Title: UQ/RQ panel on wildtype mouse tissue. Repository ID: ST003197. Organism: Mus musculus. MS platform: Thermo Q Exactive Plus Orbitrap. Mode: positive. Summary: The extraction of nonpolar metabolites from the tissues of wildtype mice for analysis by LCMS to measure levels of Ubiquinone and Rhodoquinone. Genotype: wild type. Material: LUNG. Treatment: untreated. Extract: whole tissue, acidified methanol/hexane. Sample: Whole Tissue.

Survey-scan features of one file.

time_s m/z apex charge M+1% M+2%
29 804.579 1.2e5 1 51 -
29 685.392 7.1e4 1 35 13
29 692.524 6.7e4 1 48 -
29 768.554 2.2e6 1 47 14
29 718.539 7.7e5 1 42 15
29 731.604 9.1e4 - - -
32 808.605 6.3e4 - - -
33 685.393 6.8e4 1 35 -
33 641.367 6.7e4 - - -
34 641.366 6.8e4 - - -
37 704.586 6.6e4 - - -
38 700.528 2.4e5 - - -
38 742.539 1.3e5 1 43 -
38 724.528 6.8e5 1 50 -
38 748.526 3.4e5 1 49 -
38 651.534 1.6e5 1 48 -
39 750.544 1.4e6 1 49 -
39 738.544 2.0e5 - - -
39 716.525 9.4e4 - - -
40 818.585 7.0e4 - - -
40 701.530 1.1e5 - - -
40 888.571 1.0e5 1 37 -
40 705.598 6.5e4 - - -
41 792.554 2.9e6 1 50 -
41 739.549 9.9e4 - - -
41 806.583 9.8e4 - - -
41 762.539 1.3e5 - - -
41 726.543 5.6e5 1 44 -
43 707.540 6.3e4 - - -
44 904.592 3.5e5 1 52 19
44 627.535 6.2e5 1 46 15
44 887.565 1.9e5 - - -
45 808.604 7.5e4 - - -
46 810.614 1.0e5 - - -
46 680.481 7.7e4 1 54 16
46 814.538 2.4e5 1 48 -
46 740.526 1.1e5 - - -
46 772.523 1.0e5 - - -
53 773.495 1.1e5 - - -
55 708.488 1.1e5 1 42 13
57 664.460 1.8e5 1 38 -
58 620.437 1.8e5 1 37 9
63 806.588 6.6e4 - - -
65 806.588 6.8e4 - - -
66 806.566 6.8e4 - - -
70 806.590 6.8e4 - - -
72 663.454 2.7e5 - - -
72 762.537 6.5e4 - - -
73 808.606 7.2e4 - - -
75 806.589 6.7e4 - - -
75 768.555 4.2e6 1 49 -
75 718.539 9.4e5 1 46 -
75 790.542 3.4e5 - - -
75 791.546 1.6e5 - - -
75 764.554 1.2e5 - - -
79 806.589 6.3e4 - - -
85 663.455 2.7e5 - - -
87 806.588 7.3e4 - - -
92 663.455 6.7e5 1 49 11
92 680.482 9.9e4 - - -
97 798.539 1.4e5 1 51 -
98 776.559 2.3e6 1 51 -
98 704.527 7.2e4 - - -
99 731.607 1.2e5 - - -
117 663.455 3.8e5 1 50 12
118 795.573 3.6e5 - - -
122 794.568 7.6e5 - - -
122 744.555 1.0e6 1 45 18
126 685.393 7.3e4 1 31 -
126 641.365 6.9e4 1 32 -
133 641.366 1.1e5 1 32 -
133 685.393 9.6e4 1 36 -
135 663.454 5.5e5 1 49 13
135 641.366 1.3e5 1 36 -
135 685.392 1.1e5 1 37 14
135 729.420 9.7e4 - - -
135 680.481 7.9e4 1 43 -
135 773.442 6.8e4 - - -
135 708.511 6.6e4 1 38 -
136 731.592 1.0e5 - - -
136 802.577 6.9e4 - - -
137 731.609 9.9e4 - - -
138 731.592 9.6e4 - - -
140 731.608 1.1e5 - - -
140 731.591 1.1e5 - - -
141 816.551 6.4e4 - - -
144 731.607 9.4e4 - - -
148 731.588 8.4e4 - - -
154 663.455 6.4e5 1 48 12
154 641.366 1.4e5 1 37 -
154 680.481 1.0e5 1 46 -
154 708.510 6.6e4 1 39 13
155 685.393 1.2e5 1 37 -
155 729.421 9.6e4 1 38 -
156 731.589 9.0e4 - - -
161 663.455 4.4e5 1 53 15
161 641.367 1.9e5 1 35 15
161 685.392 1.7e5 1 41 -
161 729.421 1.3e5 - - -
161 773.442 8.6e4 - - -
